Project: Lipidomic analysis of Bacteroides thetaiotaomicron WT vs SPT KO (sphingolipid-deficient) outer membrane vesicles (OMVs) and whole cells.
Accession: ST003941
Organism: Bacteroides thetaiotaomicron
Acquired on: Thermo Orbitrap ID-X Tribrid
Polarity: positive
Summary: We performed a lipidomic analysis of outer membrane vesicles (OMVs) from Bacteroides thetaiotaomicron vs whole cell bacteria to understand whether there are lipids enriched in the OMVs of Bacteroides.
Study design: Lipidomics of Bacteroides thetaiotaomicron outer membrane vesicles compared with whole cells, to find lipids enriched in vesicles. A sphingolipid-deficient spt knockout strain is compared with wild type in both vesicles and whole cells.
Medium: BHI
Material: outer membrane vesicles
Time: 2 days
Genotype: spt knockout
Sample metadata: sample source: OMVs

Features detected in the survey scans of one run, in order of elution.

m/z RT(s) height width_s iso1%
579.154 300 9.2e4 3 19
573.137 300 6.2e4 4 -
763.396 300 6.0e4 2 34
407.208 300 2.5e5 3 21
461.180 300 2.2e5 3 23
532.338 300 2.2e5 2 24
820.500 300 2.1e5 3 58
537.166 300 1.7e5 3 24
469.179 300 1.5e5 3 24
523.151 300 1.3e5 3 30
701.425 300 1.0e5 2 35
543.183 300 8.8e4 3 20
565.139 300 8.8e4 4 23
551.182 300 7.3e4 3 22
639.455 300 6.7e4 2 37
655.140 300 5.0e4 3 -
605.154 300 5.0e4 2 -
627.109 300 4.9e4 4 -
325.205 300 4.9e4 2 -
776.474 301 1.5e5 3 57
529.167 301 8.9e4 4 -
641.125 301 6.8e4 4 33
709.112 301 5.7e4 3 -
732.447 301 1.2e5 3 46
531.274 301 5.7e4 5 -
688.421 302 8.1e4 3 49
644.395 302 5.6e4 3 44
371.101 302 9.9e4 3 27
289.274 302 6.7e4 3 -
374.363 302 5.8e4 2 -
333.300 302 1.7e5 3 18
355.070 302 9.9e4 3 18
341.316 302 8.4e4 3 -
350.327 302 7.0e4 3 -
246.944 303 6.3e4 27 -
488.899 304 5.7e4 11 -
278.245 304 3.1e5 2 13
562.395 304 6.4e4 2 26
482.883 305 1.3e5 11 -
354.337 305 6.1e4 4 -
376.319 305 5.3e4 3 -
1080.798 305 5.1e4 4 67
383.277 306 1.6e5 3 18
549.416 306 1.5e5 6 68
397.293 306 1.5e5 3 23
405.321 306 7.9e4 2 30
256.906 306 6.8e4 26 -
440.322 306 5.0e4 3 -
253.128 306 2.2e5 2 11
449.347 306 1.8e5 3 28
378.322 306 1.2e5 3 -
471.329 306 9.7e4 3 32
774.558 306 8.9e4 3 58
427.303 306 5.8e4 3 27
392.881 306 5.5e4 11 -
730.531 306 2.8e5 3 42
430.389 307 8.8e4 3 25
468.867 308 1.4e5 12 -
333.279 308 5.6e4 3 -
441.298 308 1.4e5 13 -
324.893 308 1.2e5 12 -
406.896 308 1.1e5 11 -
270.921 308 1.1e5 11 -
270.279 308 1.1e5 2 -
474.884 308 8.2e4 11 -
456.864 308 7.9e4 53 -
454.851 308 7.6e4 11 -
442.868 308 6.7e4 11 -
460.868 308 5.7e4 10 -
372.907 308 5.4e4 11 -
484.856 308 5.3e4 11 -
428.911 308 5.0e4 12 -
385.379 308 4.9e4 2 -
583.386 308 1.7e5 3 35
328.285 308 5.5e4 2 -
585.427 308 5.1e4 6 76
600.325 309 2.0e5 3 27
594.308 309 1.7e5 3 27
531.274 309 9.5e4 3 40
353.266 309 9.2e4 3 29
616.290 309 7.2e4 3 -
608.324 309 5.0e4 3 -
420.912 310 7.9e4 11 -
508.384 311 9.5e4 3 33
417.154 313 3.4e5 4 -
479.124 313 2.9e5 4 -
287.196 313 2.5e5 2 -
621.372 313 2.4e5 2 -
803.575 313 1.9e5 3 -
725.331 313 1.0e5 3 -
703.375 313 8.5e4 3 -
445.185 313 8.4e4 4 -
553.130 313 5.0e4 4 -
689.359 314 3.1e5 3 43
675.343 314 3.1e5 3 35
716.552 314 2.8e5 3 -
340.216 314 2.7e5 3 -
923.494 314 2.3e5 2 -
648.297 314 2.2e5 2 85
627.389 314 2.2e5 3 -
327.184 314 2.2e5 3 -
809.592 314 2.1e5 2 55
871.563 314 2.0e5 2 60
507.155 314 1.8e5 3 -
788.383 314 1.6e5 2 135
731.347 314 1.4e5 2 -
711.315 314 1.3e5 3 -
555.109 314 8.1e4 3 -
718.323 314 7.5e4 2 -
655.303 314 3.4e5 3 -
917.477 314 3.3e5 2 40
682.364 314 3.1e5 3 22
608.359 314 2.6e5 2 -
710.395 314 2.3e5 2 -
760.579 314 2.2e5 2 -
735.274 314 2.0e5 3 37
1311.144 314 1.9e5 2 120
529.111 314 1.6e5 3 -
485.141 314 1.6e5 4 -
428.891 314 1.6e5 8 -
439.168 314 1.6e5 3 -
681.360 314 1.6e5 3 -
717.332 314 1.5e5 3 -
758.380 314 1.3e5 3 -
515.095 314 1.1e5 4 -
744.264 314 1.1e5 3 -
622.281 314 9.9e4 3 -
328.188 314 9.6e4 3 -
864.494 314 9.3e4 3 -
443.163 314 9.0e4 4 -
736.410 314 8.8e4 2 -
780.300 314 7.3e4 3 -
721.258 314 3.2e5 2 39
431.169 314 3.0e5 5 -
493.140 314 3.0e5 4 -
645.819 314 2.7e5 3 97
785.905 314 2.2e5 2 126
578.939 314 1.5e5 3 -
499.157 314 1.4e5 4 -
354.337 314 1.3e5 3 -
336.326 314 1.3e5 2 -
913.551 314 1.2e5 3 -
659.570 314 1.0e5 3 -
793.318 314 8.0e4 4 -
672.526 315 3.4e5 3 -
313.274 315 1.7e5 3 -
717.556 315 1.7e5 2 -
535.128 315 1.6e5 9 -
521.112 315 1.3e5 8 -
331.284 315 1.1e5 2 -
597.099 315 1.1e5 9 -
457.329 316 2.9e5 3 29
918.578 316 1.7e5 3 61
473.281 316 6.5e4 3 -
467.377 316 5.5e4 2 -
940.559 316 1.4e5 4 47
665.086 317 6.7e4 6 -
265.253 317 6.2e4 3 -
804.605 317 5.1e4 3 44
679.102 317 5.0e4 6 -
435.368 317 1.6e5 3 24
239.149 317 9.1e4 3 -
578.437 317 2.0e5 8 26
338.342 317 8.5e4 3 -
523.403 318 1.9e5 2 -
613.373 318 1.5e5 3 38
607.356 318 1.5e5 3 42
689.359 318 1.3e5 3 -
287.196 318 1.0e5 2 -
627.389 318 8.0e4 2 45
717.332 318 7.4e4 3 32
378.334 318 5.4e4 3 -
675.343 318 1.6e5 3 -
545.386 318 1.4e5 2 -
681.360 318 8.4e4 2 -
621.372 318 8.2e4 2 43
871.563 318 6.9e4 2 50
611.114 318 5.4e4 6 -
421.187 318 5.0e4 3 -
809.593 318 4.9e4 2 -
614.447 319 5.3e4 7 -
456.864 319 6.6e4 22 -
452.870 320 1.8e5 22 -
347.316 321 7.5e4 2 -
454.867 322 1.4e5 22 -
309.276 322 2.2e5 3 22
846.651 323 5.3e4 5 -
449.371 323 2.6e5 3 27
425.215 323 6.9e4 18 -
324.326 323 6.8e4 2 25
340.394 323 1.1e5 2 29
381.261 325 1.0e5 4 22
296.921 326 1.7e5 18 9
406.896 326 1.0e5 18 -
288.922 326 7.8e4 18 -
234.950 326 6.7e4 21 -
385.235 326 2.3e5 4 25
392.881 326 5.6e4 17 -
363.253 327 1.0e5 5 20
442.868 327 7.3e4 14 -
302.938 327 1.1e5 18 -
282.905 327 9.8e4 19 -
488.900 328 6.3e4 15 -
400.879 329 1.9e5 18 -
386.864 329 9.6e4 18 -
539.256 329 6.3e4 2 29
607.458 329 2.1e5 6 70
338.909 329 1.7e5 18 -
454.851 329 7.1e4 17 -
496.898 329 6.0e4 18 -
436.851 329 5.1e4 15 -
468.867 330 1.5e5 18 10
414.895 330 1.3e5 18 -
352.925 330 1.0e5 18 -
346.908 330 9.6e4 18 -
474.884 330 8.1e4 15 -
324.952 330 5.3e4 18 -
419.208 330 7.7e4 12 -
332.892 331 1.6e5 18 -
420.912 331 8.6e4 15 -
364.908 331 7.0e4 18 -
518.854 331 4.8e4 14 -
482.883 331 1.3e5 18 -
282.204 331 1.1e5 22 20
378.924 331 6.2e4 18 -
484.856 331 5.9e4 15 -
318.876 332 7.6e4 18 -
256.906 332 7.2e4 18 -
324.893 332 1.1e5 18 -
250.178 333 3.2e5 3 15
362.303 333 2.5e5 3 20
266.173 333 2.4e5 3 12
242.211 333 2.0e5 3 12
406.293 333 1.9e5 3 19
270.921 333 1.1e5 18 -
226.180 333 8.2e4 5 -
424.283 333 2.5e5 3 19
444.380 333 1.7e5 3 25
243.196 333 1.5e5 2 19
793.628 333 1.4e5 2 52
211.169 333 7.5e4 3 17
441.298 333 1.4e5 18 -
249.185 334 5.6e4 3 -
362.290 334 4.9e4 3 -
450.873 335 9.5e4 21 -
441.334 335 5.6e4 2 39
355.332 335 9.1e4 3 -
602.357 336 9.4e4 2 46
904.694 336 5.7e4 6 -
611.114 337 8.5e4 5 -
597.099 337 5.6e4 8 -
507.155 337 2.2e5 5 24
597.401 337 1.6e5 2 44
493.140 337 1.5e5 5 25
549.144 337 9.9e4 9 24
521.171 337 9.9e4 6 25
491.265 337 7.6e4 3 -
529.111 337 7.3e4 6 -
575.143 337 5.2e4 5 -
425.153 337 3.0e5 4 19
431.169 337 2.6e5 4 21
513.172 337 9.3e4 5 21
453.184 337 7.4e4 4 -
380.172 337 5.0e4 4 -
313.205 338 3.4e5 3 17
913.610 338 2.7e5 2 54
649.403 338 2.3e5 3 40
717.391 338 2.2e5 3 40
655.420 338 1.9e5 3 38
709.392 338 1.3e5 3 40
1123.845 338 1.3e5 2 71
739.346 338 1.2e5 3 37
369.199 338 1.0e5 2 -
919.627 338 1.0e5 3 45
745.363 338 8.9e4 4 -
955.598 338 7.9e4 3 58
611.456 338 7.5e4 2 -
723.408 338 7.5e4 3 45
579.434 338 7.0e4 2 -
1191.833 338 6.7e4 2 72
981.597 338 6.7e4 2 52
457.179 338 6.0e4 4 25
1017.568 338 5.8e4 3 53
963.597 338 5.4e4 2 47
439.168 338 3.2e5 4 21
851.639 338 2.7e5 2 54
845.622 338 2.5e5 2 45
354.232 338 2.5e5 3 19
703.375 338 2.4e5 3 37
341.200 338 1.8e5 3 21
927.625 338 1.3e5 2 64
753.362 338 9.0e4 3 51
448.160 338 6.3e4 4 -
642.515 338 5.8e4 3 -
1227.803 338 5.5e4 2 65
720.365 338 5.2e4 3 -
771.362 338 5.0e4 3 -
1159.816 338 4.9e4 2 70
1284.452 338 4.8e4 2 -
445.185 339 2.4e5 4 22
791.467 339 1.8e5 2 43
769.485 339 1.7e5 2 57
587.249 339 1.6e5 2 27
513.253 339 1.2e5 2 32
434.883 339 9.2e4 6 -
535.235 339 6.5e4 2 -
759.379 339 6.1e4 3 -
853.437 339 5.7e4 2 65
785.378 339 5.0e4 3 -
1031.584 339 5.0e4 3 68
1069.689 339 4.9e4 2 -
993.551 339 3.3e5 2 60
506.339 339 2.1e5 2 26
1423.877 339 1.7e5 2 94
581.232 339 1.3e5 3 25
499.157 339 1.1e5 6 -
251.047 339 1.1e5 2 -
535.128 339 9.2e4 9 -
543.127 339 8.7e4 5 24
1015.533 339 8.1e4 2 -
807.334 339 7.1e4 4 40
821.349 339 6.8e4 4 42
520.355 339 6.3e4 2 -
598.489 339 6.2e4 3 -
859.454 339 5.8e4 3 -
307.109 339 5.3e4 2 -
534.335 339 4.9e4 2 -
328.321 339 9.8e4 3 28
1029.622 339 9.1e4 2 80
577.297 339 8.3e4 3 42
595.247 339 6.8e4 3 -
1446.863 339 6.7e4 2 -
554.463 339 6.3e4 4 47
573.265 340 1.1e5 3 29
404.301 340 7.5e4 3 21
510.437 340 6.5e4 3 28
409.256 340 1.3e5 2 22
369.348 340 9.8e4 2 31
679.102 340 6.0e4 4 -
350.303 340 5.3e4 2 -
649.219 340 5.1e4 3 -
466.410 340 5.0e4 3 33
784.578 341 5.2e4 3 47
389.197 341 5.1e4 3 -
362.303 341 2.3e5 3 20
266.173 341 2.2e5 3 15
242.212 341 1.4e5 3 15
444.380 341 1.3e5 3 28
243.196 341 1.1e5 3 22
211.169 341 6.7e4 3 -
740.552 341 6.1e4 3 58
294.168 341 5.1e4 2 -
424.283 342 1.7e5 3 20
244.191 342 1.5e5 3 14
793.628 342 1.4e5 2 57
696.526 342 7.4e4 3 47
771.646 342 5.4e4 2 45
636.479 342 2.0e5 8 69
652.500 343 9.1e4 3 40
306.277 343 9.6e4 2 24
608.473 343 8.0e4 3 36
406.329 344 1.2e5 3 20
338.342 344 1.2e5 3 22
425.324 344 1.1e5 2 25
356.292 344 5.7e4 3 -
564.447 344 5.1e4 3 -
442.868 344 7.0e4 13 -
334.310 344 5.5e4 7 -
755.532 345 5.3e4 4 98
297.082 345 8.2e4 3 -
297.046 345 7.2e4 3 -
369.122 345 5.8e4 3 -
281.051 345 4.9e4 2 -
733.519 346 9.0e4 3 79
711.506 347 1.4e5 3 98
381.298 347 1.8e5 3 22
484.856 347 5.4e4 13 -
504.838 347 5.0e4 13 -
689.493 347 2.0e5 3 76
474.884 347 7.6e4 13 -
667.479 348 2.6e5 3 74
406.896 349 1.0e5 15 -
420.912 349 7.7e4 14 -
488.900 349 6.6e4 14 -
536.854 349 4.9e4 14 -
623.453 349 3.3e5 3 69
962.736 349 5.9e4 7 61
425.215 349 6.3e4 16 -
392.881 350 5.8e4 14 -
309.279 350 7.3e4 3 27
557.414 351 3.1e5 3 56
496.898 351 5.5e4 14 -
454.851 351 7.4e4 14 -
535.401 352 2.7e5 3 54
371.102 352 1.1e5 3 -
428.852 352 5.5e4 13 -
1052.767 352 5.2e4 3 55
355.070 352 4.9e4 2 -
554.176 352 8.5e4 3 42
1008.741 352 6.3e4 3 55
